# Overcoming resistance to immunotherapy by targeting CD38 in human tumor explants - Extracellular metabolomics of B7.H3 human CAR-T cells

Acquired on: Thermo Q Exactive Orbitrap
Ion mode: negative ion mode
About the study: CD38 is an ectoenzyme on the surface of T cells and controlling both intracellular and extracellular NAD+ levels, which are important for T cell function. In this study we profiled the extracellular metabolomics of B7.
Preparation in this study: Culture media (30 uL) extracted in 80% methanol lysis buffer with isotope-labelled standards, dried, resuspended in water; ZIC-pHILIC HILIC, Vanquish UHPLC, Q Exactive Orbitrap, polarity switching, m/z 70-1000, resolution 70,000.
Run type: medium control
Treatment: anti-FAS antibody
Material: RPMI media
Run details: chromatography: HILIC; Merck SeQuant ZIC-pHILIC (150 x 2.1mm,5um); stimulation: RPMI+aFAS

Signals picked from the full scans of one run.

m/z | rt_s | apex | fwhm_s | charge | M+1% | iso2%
148.037 | 382 | 2.5e5 | 13 | - | - | -
121.029 | 383 | 5.7e5 | 144 | - | - | -
89.047 | 383 | 2.9e5 | 21 | - | - | -
186.037 | 383 | 2.8e5 | 16 | - | - | -
187.109 | 383 | 2.4e5 | 24 | - | - | -
192.998 | 384 | 1.2e6 | 57 | - | - | -
299.068 | 384 | 5.3e5 | 23 | - | - | -
188.036 | 384 | 3.5e5 | 23 | - | - | -
122.024 | 384 | 2.5e5 | 9 | - | - | -
295.033 | 384 | 2.4e5 | 23 | - | - | -
189.045 | 385 | 1.7e6 | 32 | - | - | -
187.034 | 385 | 1.2e6 | 18 | - | - | -
187.034 | 385 | 1.0e6 | 13 | - | - | -
187.051 | 385 | 7.5e5 | 20 | - | - | -
321.065 | 386 | 1.1e6 | 24 | - | - | -
187.025 | 386 | 3.1e5 | 25 | - | - | -
260.057 | 386 | 2.4e5 | 26 | - | - | -
323.041 | 387 | 4.9e5 | 13 | - | - | -
257.077 | 387 | 4.5e5 | 24 | - | - | -
280.063 | 387 | 3.7e5 | 28 | - | - | -
89.002 | 387 | 2.7e5 | 16 | - | - | -
171.027 | 387 | 2.6e5 | 24 | - | - | -
376.048 | 387 | 2.3e5 | 10 | - | - | -
94.980 | 389 | 2.2e6 | 10 | - | - | -
155.001 | 389 | 1.3e6 | 62 | - | - | -
128.030 | 389 | 1.0e6 | 7 | - | - | -
89.021 | 389 | 9.4e5 | 13 | - | - | -
128.039 | 389 | 8.3e5 | 39 | - | - | -
100.985 | 389 | 6.3e5 | 42 | - | - | -
128.041 | 389 | 5.3e5 | 36 | - | - | -
187.053 | 389 | 4.4e5 | 14 | - | - | -
127.997 | 389 | 2.8e5 | 23 | - | - | -
224.028 | 389 | 2.7e5 | 15 | - | - | -
128.018 | 389 | 2.6e5 | 8 | - | - | -
89.047 | 389 | 2.5e5 | 10 | - | - | -
89.015 | 389 | 2.4e5 | 6 | - | - | -
186.973 | 389 | 2.3e5 | 16 | - | - | -
121.050 | 390 | 2.3e6 | 14 | 1 | 5 | -
225.024 | 390 | 1.3e6 | 13 | - | - | -
283.068 | 390 | 3.5e5 | 29 | - | - | -
278.124 | 390 | 2.9e5 | 35 | - | - | -
128.074 | 390 | 2.7e5 | 24 | - | - | -
293.068 | 390 | 2.5e5 | 12 | - | - | -
303.001 | 390 | 2.5e5 | 16 | - | - | -
128.040 | 391 | 1.0e6 | 39 | - | - | -
147.047 | 391 | 5.5e5 | 15 | - | - | -
301.041 | 391 | 3.5e5 | 22 | - | - | -
349.125 | 391 | 2.6e5 | 15 | - | - | -
251.094 | 392 | 3.8e5 | 9 | - | - | -
187.035 | 393 | 7.0e5 | 8 | - | - | -
232.020 | 393 | 3.6e5 | 27 | - | - | -
430.084 | 393 | 2.7e5 | 22 | - | - | -
190.009 | 394 | 3.4e5 | 20 | - | - | -
89.027 | 397 | 6.5e5 | 22 | - | - | -
131.091 | 398 | 1.9e6 | 12 | - | - | -
202.119 | 399 | 4.3e5 | 17 | - | - | -
236.004 | 409 | 5.2e5 | 38 | - | - | -
306.057 | 409 | 2.8e5 | 15 | - | - | -
153.030 | 409 | 2.7e5 | 16 | - | - | -
227.960 | 412 | 3.7e5 | 10 | - | - | -
270.101 | 416 | 3.9e5 | 58 | - | - | -
146.082 | 418 | 8.0e5 | 17 | 1 | 9 | -
99.006 | 418 | 5.7e5 | 38 | - | - | -
243.899 | 418 | 3.1e5 | 14 | - | - | -
102.056 | 418 | 2.8e5 | 22 | - | - | -
111.008 | 419 | 2.0e6 | 39 | - | - | -
240.902 | 419 | 5.2e5 | 14 | - | - | -
209.949 | 420 | 1.0e6 | 15 | 1 | 15 | 14
339.927 | 421 | 4.4e5 | 22 | - | - | -
357.937 | 421 | 3.2e5 | 23 | - | - | -
231.943 | 422 | 3.2e5 | 14 | - | - | -
342.964 | 422 | 2.3e5 | 14 | - | - | -
122.085 | 423 | 5.2e5 | 5 | - | - | -
141.017 | 425 | 1.5e6 | 17 | 1 | 4 | -
201.025 | 426 | 1.2e6 | 21 | - | - | -
297.990 | 426 | 3.5e5 | 21 | - | - | -
341.120 | 427 | 5.5e5 | 9 | - | - | -
364.037 | 428 | 9.3e5 | 7 | - | - | -
515.060 | 428 | 3.7e5 | 3 | - | - | -
365.135 | 428 | 2.8e5 | 7 | - | - | -
320.062 | 429 | 2.5e6 | 7 | - | - | -
302.051 | 429 | 1.7e6 | 8 | - | - | -
430.084 | 429 | 1.6e6 | 6 | - | - | -
210.038 | 429 | 1.0e6 | 8 | - | - | -
307.066 | 429 | 4.3e5 | 15 | - | - | -
230.066 | 429 | 3.2e5 | 6 | - | - | -
324.033 | 430 | 1.2e6 | 9 | - | - | -
171.077 | 430 | 1.2e6 | 9 | - | - | -
295.033 | 430 | 1.1e6 | 9 | - | - | -
188.092 | 430 | 8.9e5 | 10 | - | - | -
248.077 | 430 | 7.4e5 | 8 | - | - | -
408.089 | 430 | 6.5e5 | 6 | - | - | -
109.040 | 430 | 5.6e5 | 8 | - | - | -
116.035 | 430 | 5.5e5 | 9 | - | - | -
110.024 | 430 | 4.8e5 | 23 | - | - | -
328.067 | 430 | 3.6e5 | 8 | - | - | -
228.986 | 430 | 3.3e5 | 6 | - | - | -
291.035 | 431 | 2.2e6 | 10 | 1 | 11 | -
146.045 | 431 | 1.9e6 | 7 | - | - | -
265.056 | 431 | 1.7e6 | 7 | - | - | -
226.083 | 431 | 1.6e6 | 7 | - | - | -
153.066 | 431 | 1.5e6 | 9 | - | - | -
246.061 | 431 | 1.4e6 | 7 | - | - | -
165.066 | 431 | 1.2e6 | 8 | - | - | -
439.089 | 431 | 1.1e6 | 14 | - | - | -
331.067 | 431 | 1.1e6 | 10 | - | - | -
216.051 | 431 | 1.1e6 | 7 | - | - | -
151.051 | 431 | 1.0e6 | 8 | - | - | -
275.057 | 431 | 1.0e6 | 5 | - | - | -
227.067 | 431 | 9.0e5 | 6 | - | - | -
363.056 | 431 | 8.7e5 | 5 | - | - | -
83.014 | 431 | 8.3e5 | 7 | - | - | -
123.056 | 431 | 8.2e5 | 9 | - | - | -
247.045 | 431 | 7.4e5 | 10 | - | - | -
221.066 | 431 | 7.2e5 | 7 | - | - | -
73.029 | 431 | 6.7e5 | 6 | - | - | -
150.067 | 431 | 6.6e5 | 8 | - | - | -
103.040 | 431 | 6.0e5 | 9 | - | - | -
177.040 | 431 | 5.9e5 | 11 | - | - | -
165.991 | 431 | 5.8e5 | 14 | - | - | -
213.040 | 431 | 5.7e5 | 9 | - | - | -
351.104 | 431 | 5.6e5 | 5 | - | - | -
321.091 | 431 | 5.2e5 | 7 | - | - | -
196.061 | 431 | 5.0e5 | 9 | - | - | -
356.110 | 431 | 4.2e5 | 10 | - | - | -
169.087 | 431 | 4.2e5 | 8 | - | - | -
116.104 | 431 | 3.9e5 | 6 | - | - | -
369.007 | 431 | 3.8e5 | 8 | - | - | -
169.061 | 431 | 3.7e5 | 13 | - | - | -
218.067 | 431 | 3.7e5 | 11 | - | - | -
307.112 | 431 | 2.7e5 | 8 | - | - | -
82.030 | 431 | 2.6e5 | 9 | - | - | -
91.740 | 431 | 2.5e5 | 13 | - | - | -
227.960 | 433 | 2.3e6 | 8 | - | - | -
144.030 | 433 | 2.3e6 | 5 | - | - | -
176.002 | 433 | 2.0e6 | 7 | - | - | -
142.998 | 433 | 1.7e6 | 16 | - | - | -
168.077 | 433 | 1.6e6 | 10 | - | - | -
259.129 | 433 | 1.6e6 | 10 | - | - | -
203.036 | 433 | 1.6e6 | 6 | - | - | -
180.033 | 433 | 1.5e6 | 9 | - | - | -
335.062 | 433 | 1.4e6 | 15 | - | - | -
193.035 | 433 | 1.4e6 | 6 | - | - | -
126.019 | 433 | 1.3e6 | 7 | - | - | -
139.998 | 433 | 1.1e6 | 7 | - | - | -
283.118 | 433 | 1.0e6 | 14 | - | - | -
131.009 | 433 | 1.0e6 | 6 | - | - | -
319.047 | 433 | 9.7e5 | 3 | - | - | -
329.051 | 433 | 8.6e5 | 8 | - | - | -
71.014 | 433 | 8.4e5 | 28 | - | - | -
214.035 | 433 | 8.1e5 | 7 | - | - | -
126.987 | 433 | 7.5e5 | 5 | - | - | -
292.082 | 433 | 7.3e5 | 5 | - | - | -
228.087 | 433 | 7.2e5 | 5 | - | - | -
152.083 | 433 | 6.5e5 | 7 | - | - | -
143.035 | 433 | 6.3e5 | 7 | - | - | -
230.103 | 433 | 6.2e5 | 6 | - | - | -
156.030 | 433 | 6.0e5 | 9 | - | - | -
285.025 | 433 | 5.7e5 | 8 | - | - | -
303.053 | 433 | 5.7e5 | 8 | - | - | -
198.040 | 433 | 4.9e5 | 13 | - | - | -
302.000 | 433 | 4.8e5 | 9 | - | - | -
293.114 | 433 | 4.5e5 | 6 | - | - | -
347.042 | 433 | 4.4e5 | 6 | - | - | -
243.050 | 433 | 4.4e5 | 7 | - | - | -
254.077 | 433 | 3.8e5 | 10 | - | - | -
387.056 | 433 | 3.7e5 | 11 | - | - | -
235.045 | 433 | 3.6e5 | 7 | - | - | -
273.061 | 433 | 3.2e5 | 13 | - | - | -
256.046 | 433 | 3.0e5 | 6 | - | - | -
171.066 | 433 | 2.9e5 | 13 | - | - | -
293.013 | 433 | 2.9e5 | 8 | - | - | -
315.071 | 433 | 2.7e5 | 15 | - | - | -
438.092 | 433 | 2.4e5 | 14 | - | - | -
383.046 | 434 | 1.2e6 | 7 | - | - | -
127.004 | 434 | 1.2e6 | 16 | - | - | -
191.031 | 434 | 1.1e6 | 10 | - | - | -
183.077 | 434 | 7.6e5 | 8 | - | - | -
149.045 | 434 | 7.2e5 | 5 | - | - | -
155.046 | 434 | 6.8e5 | 14 | - | - | -
417.067 | 434 | 6.6e5 | 9 | - | - | -
203.019 | 434 | 5.8e5 | 8 | - | - | -
231.031 | 434 | 5.5e5 | 6 | - | - | -
197.056 | 434 | 4.5e5 | 9 | - | - | -
299.113 | 434 | 3.6e5 | 8 | - | - | -
389.072 | 434 | 3.2e5 | 9 | - | - | -
389.053 | 434 | 2.9e5 | 5 | - | - | -
215.067 | 435 | 1.3e6 | 10 | - | - | -
158.014 | 435 | 8.6e5 | 6 | - | - | -
186.077 | 435 | 7.1e5 | 10 | - | - | -
330.063 | 435 | 6.9e5 | 7 | - | - | -
317.018 | 435 | 5.3e5 | 6 | - | - | -
114.019 | 435 | 5.3e5 | 11 | - | - | -
174.016 | 435 | 4.5e5 | 8 | - | - | -
171.041 | 435 | 4.0e5 | 10 | - | - | -
187.042 | 435 | 3.8e5 | 6 | - | - | -
427.133 | 435 | 3.5e5 | 9 | - | - | -
211.024 | 435 | 3.5e5 | 6 | - | - | -
154.014 | 435 | 3.3e5 | 14 | - | - | -
121.082 | 435 | 2.8e5 | 9 | - | - | -
339.123 | 435 | 2.6e5 | 11 | - | - | -
117.069 | 436 | 7.4e5 | 13 | - | - | -
169.014 | 436 | 5.9e5 | 13 | - | - | -
98.025 | 436 | 5.9e5 | 81 | - | - | -
301.067 | 436 | 5.2e5 | 9 | - | - | -
227.019 | 436 | 3.0e5 | 8 | - | - | -
146.966 | 437 | 1.4e6 | 8 | - | - | -
116.076 | 437 | 1.3e6 | 9 | - | - | -
205.035 | 437 | 5.6e5 | 11 | - | - | -
178.072 | 437 | 4.4e5 | 13 | - | - | -
270.101 | 437 | 4.1e5 | 9 | - | - | -
157.123 | 437 | 4.0e5 | 37 | - | - | -
277.024 | 437 | 2.9e5 | 6 | - | - | -
301.041 | 437 | 2.7e5 | 8 | - | - | -
159.066 | 438 | 2.1e6 | 9 | - | - | -
116.068 | 438 | 1.1e6 | 10 | - | - | -
304.067 | 438 | 1.1e6 | 10 | 1 | 15 | -
274.056 | 438 | 7.7e5 | 26 | - | - | -
229.082 | 438 | 7.4e5 | 11 | - | - | -
289.056 | 438 | 7.2e5 | 13 | - | - | -
200.020 | 438 | 7.1e5 | 9 | - | - | -
339.104 | 438 | 7.1e5 | 8 | - | - | -
173.056 | 438 | 5.9e5 | 11 | - | - | -
236.004 | 438 | 5.6e5 | 10 | - | - | -
232.020 | 438 | 2.7e5 | 7 | - | - | -
219.077 | 438 | 2.5e5 | 17 | - | - | -
385.088 | 438 | 2.4e5 | 9 | - | - | -
115.003 | 439 | 2.0e6 | 5 | - | - | -
214.021 | 439 | 1.5e6 | 8 | - | - | -
229.035 | 439 | 8.9e5 | 9 | - | - | -
241.035 | 439 | 3.2e5 | 32 | - | - | -
197.045 | 439 | 2.9e5 | 10 | - | - | -
80.012 | 439 | 2.6e5 | 73 | - | - | -
86.025 | 441 | 2.0e6 | 13 | - | - | -
161.009 | 441 | 1.6e6 | 9 | 1 | 10 | -
245.030 | 441 | 8.8e5 | 51 | - | - | -
152.023 | 441 | 5.3e5 | 7 | - | - | -
203.056 | 441 | 4.5e5 | 18 | - | - | -
275.088 | 441 | 4.0e5 | 40 | - | - | -
88.040 | 441 | 3.8e5 | 17 | - | - | -
123.902 | 441 | 3.4e5 | 45 | - | - | -
190.009 | 441 | 3.1e5 | 13 | - | - | -
208.059 | 441 | 2.9e5 | 7 | - | - | -
108.020 | 441 | 2.6e5 | 7 | - | - | -
170.997 | 442 | 1.3e6 | 10 | - | - | -
114.052 | 442 | 1.0e6 | 6 | - | - | -
263.040 | 442 | 8.6e5 | 22 | - | - | -
212.004 | 442 | 4.6e5 | 8 | - | - | -
177.999 | 442 | 4.6e5 | 8 | - | - | -
280.068 | 442 | 2.6e5 | 6 | - | - | -
244.046 | 443 | 6.0e5 | 17 | - | - | -
145.050 | 443 | 3.3e5 | 11 | - | - | -
284.041 | 443 | 2.8e5 | 17 | - | - | -
266.029 | 443 | 2.8e5 | 8 | - | - | -
242.030 | 443 | 2.3e5 | 9 | - | - | -
181.025 | 444 | 1.7e6 | 12 | 1 | 9 | -
273.072 | 444 | 1.4e6 | 30 | - | - | -
319.067 | 444 | 9.2e5 | 16 | - | - | -
361.077 | 444 | 4.9e5 | 21 | - | - | -
130.998 | 444 | 3.5e5 | 14 | - | - | -
278.938 | 444 | 2.9e5 | 6 | - | - | -
156.078 | 445 | 5.2e5 | 14 | - | - | -
119.066 | 445 | 2.7e5 | 13 | - | - | -
391.032 | 446 | 8.7e5 | 8 | 1 | 13 | -
215.837 | 446 | 5.4e5 | 8 | - | - | -
100.040 | 446 | 4.9e5 | 68 | - | - | -
114.061 | 446 | 3.8e5 | 10 | - | - | -
391.088 | 446 | 3.3e5 | 21 | - | - | -
239.140 | 446 | 3.0e5 | 32 | - | - | -
316.739 | 446 | 2.4e5 | 7 | - | - | -
166.054 | 448 | 1.4e6 | 76 | - | - | -
228.051 | 448 | 1.3e6 | 13 | 1 | 14 | -
182.045 | 448 | 4.9e5 | 15 | - | - | -
447.089 | 448 | 3.7e5 | 6 | - | - | -
318.932 | 448 | 3.4e5 | 7 | - | - | -
460.077 | 449 | 3.2e5 | 10 | - | - | -
461.074 | 450 | 1.4e6 | 8 | 1 | 16 | -
293.996 | 450 | 1.2e6 | 13 | - | - | -
371.974 | 450 | 9.4e5 | 12 | - | - | -
450.948 | 450 | 2.6e5 | 15 | - | - | -
351.074 | 451 | 1.7e6 | 12 | 1 | 14 | -
100.985 | 451 | 1.0e6 | 73 | - | - | -
183.077 | 451 | 9.6e5 | 14 | - | - | -
201.088 | 451 | 7.3e5 | 29 | - | - | -
359.062 | 451 | 6.4e5 | 31 | 1 | 19 | -
340.052 | 451 | 4.5e5 | 16 | - | - | -
350.078 | 451 | 4.2e5 | 9 | - | - | -
201.004 | 451 | 4.0e5 | 14 | - | - | -
390.981 | 451 | 3.6e5 | 14 | - | - | -
139.999 | 451 | 3.5e5 | 9 | - | - | -
169.098 | 451 | 2.8e5 | 62 | - | - | -
331.091 | 451 | 2.7e5 | 13 | - | - | -
415.116 | 451 | 2.3e5 | 8 | - | - | -
187.108 | 452 | 4.5e5 | 13 | - | - | -
180.056 | 452 | 4.4e5 | 13 | - | - | -
287.040 | 453 | 6.8e5 | 18 | - | - | -
154.947 | 453 | 6.7e5 | 33 | - | - | -
169.014 | 453 | 6.5e5 | 18 | - | - | -
276.044 | 453 | 4.2e5 | 13 | 1 | 29 | -
242.041 | 453 | 3.7e5 | 17 | - | - | -
269.041 | 453 | 2.8e5 | 10 | - | - | -
525.116 | 453 | 2.3e5 | 9 | - | - | -
172.958 | 454 | 1.9e6 | 70 | - | - | -
249.061 | 454 | 1.6e6 | 30 | - | - | -
420.119 | 454 | 1.2e6 | 9 | - | - | -
303.035 | 454 | 1.0e6 | 33 | - | - | -
255.034 | 454 | 6.4e5 | 12 | - | - | -
333.012 | 454 | 6.2e5 | 10 | - | - | -
311.115 | 454 | 4.9e5 | 8 | - | - | -
159.029 | 454 | 4.0e5 | 14 | - | - | -
332.135 | 454 | 3.5e5 | 9 | - | - | -
520.989 | 454 | 3.0e5 | 9 | - | - | -
219.050 | 454 | 2.8e5 | 17 | - | - | -
233.066 | 454 | 2.5e5 | 25 | - | - | -
354.031 | 456 | 1.6e6 | 10 | 1 | 14 | -
265.056 | 456 | 1.4e6 | 15 | - | - | -
399.096 | 456 | 9.3e5 | 10 | - | - | -
393.149 | 456 | 9.0e5 | 10 | - | - | -
260.053 | 456 | 8.0e5 | 15 | - | - | -
287.058 | 456 | 7.5e5 | 23 | - | - | -
442.016 | 456 | 7.5e5 | 13 | - | - | -
153.019 | 456 | 7.5e5 | 17 | - | - | -
185.056 | 456 | 6.7e5 | 14 | - | - | -
453.088 | 456 | 6.4e5 | 18 | 1 | 29 | -
586.178 | 456 | 4.9e5 | 9 | 1 | 34 | -
352.088 | 456 | 4.8e5 | 22 | - | - | -
183.029 | 456 | 4.5e5 | 14 | - | - | -
391.154 | 456 | 4.0e5 | 13 | - | - | -
575.108 | 456 | 3.8e5 | 20 | - | - | -
349.077 | 456 | 3.6e5 | 21 | - | - | -
258.061 | 456 | 3.5e5 | 25 | - | - | -
339.110 | 456 | 3.5e5 | 9 | - | - | -
464.118 | 456 | 3.4e5 | 12 | - | - | -
176.020 | 456 | 2.4e5 | 55 | - | - | -
362.018 | 456 | 2.3e5 | 5 | - | - | -
354.082 | 456 | 2.3e5 | 15 | - | - | -
253.092 | 456 | 2.3e5 | 16 | - | - | -
259.045 | 457 | 2.1e6 | 22 | - | - | -
364.039 | 457 | 9.6e5 | 14 | - | - | -
530.119 | 457 | 4.9e5 | 13 | - | - | -
291.072 | 457 | 4.8e5 | 15 | - | - | -
361.140 | 457 | 4.7e5 | 9 | - | - | -
440.119 | 457 | 3.5e5 | 9 | - | - | -
276.072 | 457 | 2.7e5 | 18 | - | - | -
168.078 | 458 | 2.1e6 | 12 | 1 | 8 | -
531.115 | 458 | 1.9e6 | 13 | 1 | 23 | -
277.056 | 458 | 1.8e6 | 20 | 1 | 12 | -
163.040 | 458 | 1.6e6 | 13 | - | - | -
141.019 | 458 | 1.3e6 | 16 | - | - | -
286.053 | 458 | 1.1e6 | 21 | 2 | 32 | -
257.030 | 458 | 8.9e5 | 16 | - | - | -
119.050 | 458 | 8.2e5 | 13 | - | - | -
198.954 | 458 | 6.3e5 | 35 | - | - | -
218.022 | 458 | 5.5e5 | 15 | - | - | -
405.104 | 458 | 4.9e5 | 13 | - | - | -
469.083 | 458 | 4.0e5 | 20 | - | - | -
183.041 | 458 | 3.4e5 | 49 | - | - | -
437.110 | 458 | 3.1e5 | 9 | - | - | -
132.030 | 458 | 2.3e5 | 15 | - | - | -
573.115 | 459 | 2.6e6 | 18 | 1 | 28 | -
264.077 | 459 | 1.3e6 | 7 | - | - | -
252.087 | 459 | 1.1e6 | 15 | - | - | -
180.060 | 459 | 7.5e5 | 10 | - | - | -
189.090 | 459 | 6.5e5 | 13 | - | - | -
181.063 | 459 | 5.3e5 | 12 | - | - | -
301.067 | 459 | 4.6e5 | 24 | - | - | -
206.030 | 459 | 4.3e5 | 40 | - | - | -
212.075 | 459 | 3.5e5 | 14 | - | - | -
189.076 | 459 | 3.4e5 | 18 | - | - | -
139.051 | 459 | 3.3e5 | 26 | - | - | -
261.075 | 459 | 3.0e5 | 13 | - | - | -
102.019 | 459 | 2.9e5 | 15 | - | - | -
187.072 | 459 | 2.7e5 | 13 | - | - | -
225.040 | 459 | 2.6e5 | 61 | - | - | -
379.122 | 459 | 2.6e5 | 24 | - | - | -
134.061 | 459 | 2.4e5 | 20 | - | - | -
162.056 | 459 | 2.4e5 | 24 | - | - | -
374.077 | 460 | 1.4e6 | 10 | - | - | -
207.996 | 460 | 5.0e5 | 10 | - | - | -
283.057 | 460 | 3.9e5 | 20 | - | - | -
215.039 | 460 | 3.9e5 | 16 | - | - | -
391.068 | 460 | 3.1e5 | 12 | - | - | -
178.051 | 460 | 2.7e5 | 23 | - | - | -
208.993 | 461 | 2.1e6 | 10 | - | - | -
233.047 | 461 | 1.9e6 | 9 | 1 | 8 | -
286.970 | 461 | 1.8e6 | 12 | - | - | -
218.035 | 461 | 1.3e6 | 10 | - | - | -
304.980 | 461 | 1.0e6 | 10 | - | - | -
285.973 | 461 | 5.4e5 | 12 | - | - | -
232.050 | 461 | 3.9e5 | 9 | - | - | -
364.947 | 461 | 3.4e5 | 10 | - | - | -
388.001 | 461 | 3.1e5 | 10 | - | - | -
249.042 | 461 | 2.9e5 | 13 | - | - | -
278.068 | 462 | 8.9e5 | 9 | 1 | 12 | -
393.092 | 462 | 8.7e5 | 9 | - | - | -
476.104 | 462 | 5.2e5 | 12 | - | - | -
258.920 | 462 | 3.8e5 | 30 | - | - | -
345.083 | 462 | 3.4e5 | 22 | - | - | -
203.037 | 462 | 3.0e5 | 21 | - | - | -
474.086 | 464 | 2.3e5 | 9 | - | - | -
